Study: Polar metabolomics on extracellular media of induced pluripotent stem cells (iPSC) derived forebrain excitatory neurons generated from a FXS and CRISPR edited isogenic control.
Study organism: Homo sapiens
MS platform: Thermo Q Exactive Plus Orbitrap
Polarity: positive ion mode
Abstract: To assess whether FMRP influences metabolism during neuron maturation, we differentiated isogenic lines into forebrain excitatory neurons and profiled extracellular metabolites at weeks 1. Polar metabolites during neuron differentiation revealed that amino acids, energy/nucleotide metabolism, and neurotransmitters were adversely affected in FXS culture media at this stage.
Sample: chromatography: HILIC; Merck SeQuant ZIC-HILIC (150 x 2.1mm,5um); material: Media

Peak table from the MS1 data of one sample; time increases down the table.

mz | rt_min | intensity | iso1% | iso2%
132.086 | 5.46 | 2.0e5 | - | -
132.117 | 5.46 | 1.6e5 | - | -
532.253 | 5.46 | 1.5e5 | - | -
196.133 | 5.46 | 1.2e5 | - | -
86.089 | 5.46 | 1.1e5 | - | -
132.092 | 5.46 | 1.1e5 | - | -
132.111 | 5.46 | 9.6e4 | - | -
88.104 | 5.46 | 6.9e4 | - | -
192.138 | 5.46 | 5.7e4 | - | -
144.102 | 5.49 | 4.0e5 | - | -
753.250 | 5.49 | 3.9e5 | - | -
759.267 | 5.49 | 3.3e5 | - | -
710.274 | 5.49 | 2.9e5 | - | -
244.129 | 5.49 | 2.2e5 | - | -
86.099 | 5.49 | 2.2e5 | - | -
100.076 | 5.49 | 2.0e5 | - | -
514.312 | 5.49 | 1.7e5 | - | -
102.128 | 5.49 | 1.7e5 | - | -
129.139 | 5.49 | 1.5e5 | - | -
148.097 | 5.49 | 1.5e5 | - | -
101.108 | 5.49 | 1.5e5 | - | -
130.086 | 5.49 | 1.4e5 | - | -
267.134 | 5.49 | 1.4e5 | - | -
200.184 | 5.49 | 1.2e5 | - | -
170.117 | 5.49 | 1.1e5 | - | -
86.071 | 5.49 | 9.9e4 | - | -
126.103 | 5.49 | 9.5e4 | - | -
400.244 | 5.49 | 9.3e4 | - | -
198.149 | 5.49 | 9.0e4 | - | -
97.040 | 5.49 | 8.3e4 | - | -
501.183 | 5.51 | 2.6e5 | - | -
739.282 | 5.54 | 3.5e5 | - | -
107.061 | 5.54 | 2.9e5 | - | -
106.087 | 5.54 | 1.3e5 | - | -
342.169 | 5.56 | 2.5e5 | - | -
772.221 | 5.56 | 2.4e5 | 63 | -
76.076 | 5.56 | 2.1e5 | - | -
70.065 | 5.56 | 2.1e5 | - | -
297.159 | 5.58 | 4.5e5 | - | -
200.164 | 5.58 | 2.2e5 | - | -
280.139 | 5.61 | 2.6e5 | - | -
312.195 | 5.63 | 2.8e5 | - | -
174.128 | 5.63 | 1.7e5 | - | -
79.477 | 5.63 | 1.6e5 | - | -
239.162 | 5.65 | 5.4e5 | - | -
119.300 | 5.68 | 3.1e5 | - | -
174.149 | 5.68 | 3.0e5 | - | -
118.084 | 5.68 | 3.0e5 | - | -
221.095 | 5.70 | 5.2e5 | - | -
372.206 | 5.70 | 3.5e5 | - | -
240.913 | 5.70 | 3.1e5 | - | -
74.060 | 5.72 | 2.7e5 | - | -
79.478 | 5.72 | 2.5e5 | - | -
70.065 | 5.72 | 2.1e5 | - | -
242.098 | 5.75 | 4.4e5 | - | -
92.037 | 5.75 | 4.3e5 | - | -
132.150 | 5.75 | 4.2e5 | - | -
237.318 | 5.75 | 2.8e5 | - | -
106.087 | 5.75 | 2.3e5 | - | -
70.074 | 5.79 | 3.7e5 | - | -
239.221 | 5.84 | 4.6e5 | - | -
132.053 | 5.84 | 4.3e5 | - | -
515.161 | 5.84 | 3.1e5 | - | -
132.114 | 5.86 | 4.5e5 | - | -
132.112 | 5.86 | 3.7e5 | - | -
115.076 | 5.86 | 2.8e5 | - | -
236.083 | 5.86 | 2.2e5 | - | -
132.089 | 5.89 | 4.9e5 | - | -
158.118 | 5.89 | 2.9e5 | - | -
771.223 | 5.89 | 2.8e5 | - | -
132.085 | 5.89 | 2.7e5 | - | -
86.101 | 5.91 | 2.6e5 | - | -
103.055 | 5.91 | 2.2e5 | - | -
174.128 | 5.91 | 1.7e5 | - | -
85.029 | 5.91 | 1.7e5 | - | -
151.058 | 5.94 | 4.2e5 | - | -
142.065 | 5.94 | 2.2e5 | - | -
342.169 | 5.94 | 1.4e5 | - | -
312.111 | 5.96 | 3.4e5 | - | -
518.238 | 5.98 | 3.8e5 | - | -
117.057 | 5.98 | 2.8e5 | - | -
138.049 | 6.01 | 5.1e5 | - | -
753.250 | 6.01 | 4.5e5 | - | -
143.073 | 6.01 | 3.9e5 | - | -
189.068 | 6.01 | 3.5e5 | - | -
710.274 | 6.01 | 3.5e5 | - | -
160.076 | 6.01 | 2.9e5 | - | -
106.049 | 6.01 | 2.8e5 | - | -
302.114 | 6.01 | 2.6e5 | - | -
327.206 | 6.01 | 1.8e5 | - | -
115.054 | 6.01 | 1.7e5 | - | -
759.266 | 6.03 | 4.9e5 | 48 | -
206.094 | 6.03 | 3.9e5 | - | -
172.152 | 6.03 | 2.2e5 | - | -
106.087 | 6.03 | 2.0e5 | - | -
369.216 | 6.03 | 1.3e5 | - | -
481.142 | 6.03 | 1.1e5 | - | -
166.053 | 6.03 | 1.1e5 | - | -
231.113 | 6.03 | 1.1e5 | - | -
521.170 | 6.05 | 4.9e5 | 13 | -
244.129 | 6.05 | 3.0e5 | - | -
91.055 | 6.05 | 3.0e5 | - | -
299.044 | 6.05 | 2.1e5 | - | -
732.256 | 6.05 | 1.1e5 | - | -
370.233 | 6.05 | 1.0e5 | - | -
105.074 | 6.05 | 6.5e4 | - | -
472.176 | 6.08 | 4.9e5 | 18 | -
227.079 | 6.08 | 3.6e5 | - | -
627.230 | 6.08 | 3.0e5 | - | -
188.083 | 6.08 | 2.8e5 | - | -
781.248 | 6.08 | 2.3e5 | - | -
214.099 | 6.08 | 1.9e5 | - | -
543.150 | 6.08 | 1.7e5 | - | -
279.159 | 6.08 | 1.6e5 | - | -
164.092 | 6.08 | 1.4e5 | - | -
803.231 | 6.08 | 1.1e5 | - | -
114.055 | 6.08 | 9.6e4 | - | -
383.217 | 6.08 | 9.0e4 | - | -
239.139 | 6.10 | 4.2e5 | - | -
131.163 | 6.10 | 3.8e5 | - | -
212.105 | 6.10 | 1.5e5 | - | -
125.082 | 6.10 | 1.3e5 | - | -
418.112 | 6.10 | 1.2e5 | - | -
365.207 | 6.10 | 1.1e5 | - | -
273.159 | 6.10 | 1.0e5 | - | -
754.238 | 6.10 | 8.8e4 | - | -
88.113 | 6.10 | 6.2e4 | - | -
277.199 | 6.13 | 2.3e5 | - | -
144.102 | 6.13 | 2.2e5 | - | -
135.092 | 6.13 | 1.4e5 | - | -
224.092 | 6.13 | 8.6e4 | - | -
120.066 | 6.13 | 7.6e4 | - | -
166.123 | 6.13 | 6.7e4 | - | -
451.197 | 6.13 | 5.7e4 | - | -
111.056 | 6.15 | 4.6e5 | - | -
121.040 | 6.15 | 4.6e5 | - | -
318.095 | 6.15 | 3.0e5 | - | -
74.061 | 6.15 | 2.3e5 | - | -
182.079 | 6.15 | 2.1e5 | - | -
125.108 | 6.15 | 1.5e5 | - | -
118.082 | 6.15 | 1.5e5 | - | -
102.128 | 6.15 | 1.5e5 | - | -
212.084 | 6.15 | 1.4e5 | - | -
122.097 | 6.15 | 1.3e5 | - | -
93.045 | 6.15 | 1.1e5 | - | -
234.149 | 6.15 | 1.0e5 | - | -
150.078 | 6.15 | 9.2e4 | - | -
311.175 | 6.15 | 6.9e4 | - | -
149.060 | 6.15 | 6.5e4 | - | -
197.129 | 6.15 | 5.5e4 | - | -
134.118 | 6.15 | 5.0e4 | - | -
150.128 | 6.15 | 3.9e4 | - | -
107.061 | 6.17 | 4.6e5 | - | -
244.118 | 6.17 | 2.5e5 | - | -
156.991 | 6.17 | 1.9e5 | - | -
494.158 | 6.17 | 1.6e5 | - | -
157.134 | 6.17 | 1.2e5 | - | -
154.053 | 6.17 | 9.7e4 | - | -
562.202 | 6.17 | 8.6e4 | - | -
122.081 | 6.17 | 6.9e4 | - | -
105.070 | 6.17 | 6.5e4 | - | -
124.076 | 6.17 | 5.9e4 | - | -
175.119 | 6.17 | 4.3e4 | - | -
114.092 | 6.20 | 4.8e5 | - | -
97.076 | 6.20 | 4.7e5 | - | -
111.092 | 6.20 | 4.6e5 | - | -
138.055 | 6.20 | 4.4e5 | - | -
196.097 | 6.20 | 3.8e5 | - | -
190.107 | 6.20 | 3.8e5 | - | -
100.112 | 6.20 | 3.6e5 | - | -
157.076 | 6.20 | 3.5e5 | - | -
86.061 | 6.20 | 3.4e5 | - | -
123.056 | 6.20 | 3.2e5 | - | -
109.076 | 6.20 | 3.0e5 | - | -
168.138 | 6.20 | 2.9e5 | - | -
249.061 | 6.20 | 2.8e5 | - | -
146.081 | 6.20 | 2.6e5 | - | -
155.118 | 6.20 | 2.4e5 | - | -
99.056 | 6.20 | 2.0e5 | - | -
175.087 | 6.20 | 1.8e5 | - | -
161.092 | 6.20 | 1.7e5 | - | -
148.097 | 6.20 | 1.6e5 | - | -
99.092 | 6.20 | 1.4e5 | - | -
148.043 | 6.20 | 1.3e5 | - | -
101.071 | 6.20 | 1.3e5 | - | -
170.081 | 6.20 | 1.3e5 | - | -
179.118 | 6.20 | 1.1e5 | - | -
229.097 | 6.20 | 1.1e5 | - | -
117.103 | 6.20 | 1.1e5 | - | -
210.113 | 6.20 | 1.1e5 | - | -
128.082 | 6.20 | 1.0e5 | - | -
184.097 | 6.20 | 9.6e4 | - | -
140.047 | 6.20 | 9.3e4 | - | -
186.112 | 6.20 | 8.3e4 | - | -
259.144 | 6.20 | 8.3e4 | - | -
164.107 | 6.20 | 7.7e4 | - | -
146.118 | 6.20 | 7.0e4 | - | -
123.067 | 6.20 | 6.3e4 | - | -
159.149 | 6.20 | 6.1e4 | - | -
150.091 | 6.20 | 6.0e4 | - | -
